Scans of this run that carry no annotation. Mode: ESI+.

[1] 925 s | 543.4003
|Mass|Abundance (%)|
|:-:|:-:|
|215.076|62|
|244.118|24|
|283.354|43|
|307.110|36|
|363.436|44|
|403.380|28|
|421.321|46|
|455.361|30|
|482.395|29|
|483.559|82|
|484.312|45|
|485.239|24|
|487.296|74|
|495.752|24|
|501.189|37|
|503.733|34|
|508.373|27|
|511.062|24|
|525.099|100|
|526.096|95|
|526.842|86|
|535.000|81|

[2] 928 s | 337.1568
|Mass|Abundance (%)|
|:-:|:-:|
|121.047|47|
|155.098|54|
|161.135|38|
|177.044|25|
|193.129|58|
|217.240|29|
|227.132|34|
|263.119|43|
|274.068|16|
|278.796|18|
|291.063|23|
|295.200|49|
|309.243|18|
|319.263|100|

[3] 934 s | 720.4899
|Mass|Abundance (%)|
|:-:|:-:|
|219.022|11|
|235.099|4|
|247.215|5|
|263.163|5|
|291.159|26|
|299.160|4|
|335.287|18|
|491.254|7|
|529.394|6|
|573.512|7|
|577.337|4|
|617.463|100|
|702.659|4|
|703.474|47|
|720.487|9|

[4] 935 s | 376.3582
|Mass|Abundance (%)|
|:-:|:-:|
|117.088|4|
|119.112|9|
|240.231|11|
|242.301|8|
|256.275|9|
|259.228|5|
|264.057|7|
|272.753|2|
|285.114|2|
|319.058|7|
|320.189|26|
|321.064|9|
|330.026|2|
|331.105|3|
|333.821|2|
|341.187|2|
|347.001|3|
|348.359|4|
|349.264|2|
|359.421|7|
|360.234|2|
|376.361|100|

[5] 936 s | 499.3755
|Mass|Abundance (%)|
|:-:|:-:|
|90.124|6|
|132.066|10|
|140.109|6|
|157.124|8|
|160.060|24|
|162.989|6|
|164.921|6|
|177.112|8|
|214.139|6|
|338.027|34|
|345.185|13|
|366.022|100|
|386.982|6|
|467.312|9|

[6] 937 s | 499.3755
|Mass|Abundance (%)|
|:-:|:-:|
|243.063|18|
|284.807|21|
|331.182|19|
|400.165|37|
|401.146|13|
|410.194|23|
|424.990|60|
|438.946|27|
|443.105|24|
|453.173|16|
|455.992|18|
|481.316|100|
|482.584|25|

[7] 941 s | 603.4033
|Mass|Abundance (%)|
|:-:|:-:|
|265.264|43|
|298.964|14|
|489.349|15|
|494.789|18|
|499.078|20|
|503.327|34|
|511.677|19|
|514.036|25|
|515.481|28|
|518.029|28|
|519.190|13|
|541.368|44|
|542.906|32|
|545.128|16|
|555.047|31|
|556.358|12|
|558.538|23|
|567.222|29|
|575.388|17|
|585.285|100|
|586.378|43|
|594.465|76|

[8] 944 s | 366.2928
|Mass|Abundance (%)|
|:-:|:-:|
|117.062|1|
|119.018|12|
|212.267|1|
|240.297|1|
|245.234|1|
|246.231|13|
|248.205|2|
|274.198|2|
|275.251|1|
|278.205|1|
|299.352|1|
|302.937|1|
|305.968|1|
|330.389|7|
|348.269|4|
|349.261|2|
|366.296|100|

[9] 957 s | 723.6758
|Mass|Abundance (%)|
|:-:|:-:|
|332.363|14|
|333.292|18|
|539.408|7|
|544.263|5|
|626.578|7|
|627.691|5|
|637.334|15|
|663.911|6|
|664.760|5|
|666.421|4|
|688.258|5|
|689.160|6|
|706.318|27|
|707.474|100|

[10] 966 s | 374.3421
|Mass|Abundance (%)|
|:-:|:-:|
|201.063|9|
|239.239|33|
|240.251|12|
|263.029|10|
|314.230|13|
|319.204|100|
|329.860|4|
|338.181|5|
|356.230|21|
|357.107|11|

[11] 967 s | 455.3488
|Mass|Abundance (%)|
|:-:|:-:|
|125.092|11|
|143.059|11|
|157.148|14|
|185.041|41|
|199.177|22|
|213.071|46|
|227.196|10|
|235.102|10|
|253.225|13|
|327.154|18|
|335.220|17|
|341.319|11|
|369.166|13|
|395.189|29|
|396.109|17|
|397.215|10|
|410.733|10|
|412.198|11|
|419.720|11|
|437.427|100|
|438.335|33|
|447.058|26|

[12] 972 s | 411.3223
|Mass|Abundance (%)|
|:-:|:-:|
|351.092|4|
|369.124|100|
|393.318|36|

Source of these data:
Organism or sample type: Homo sapiens
Instrument: LTQ Orbitrap Velos
Preparation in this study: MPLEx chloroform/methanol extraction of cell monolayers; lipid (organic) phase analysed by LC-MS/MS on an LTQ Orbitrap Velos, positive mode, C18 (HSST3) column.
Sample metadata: extract: MPLEx chloroform/methanol, organic phase (lipids); material: cultured lung cells, lipid extract; treatment: pandemic H1N1 influenza virus (Cal04); method: lipidomics LC-MS/MS, positive mode, C18 column, LTQ Orbitrap Velos; time: 0 h; strain: Calu-3
Dataset: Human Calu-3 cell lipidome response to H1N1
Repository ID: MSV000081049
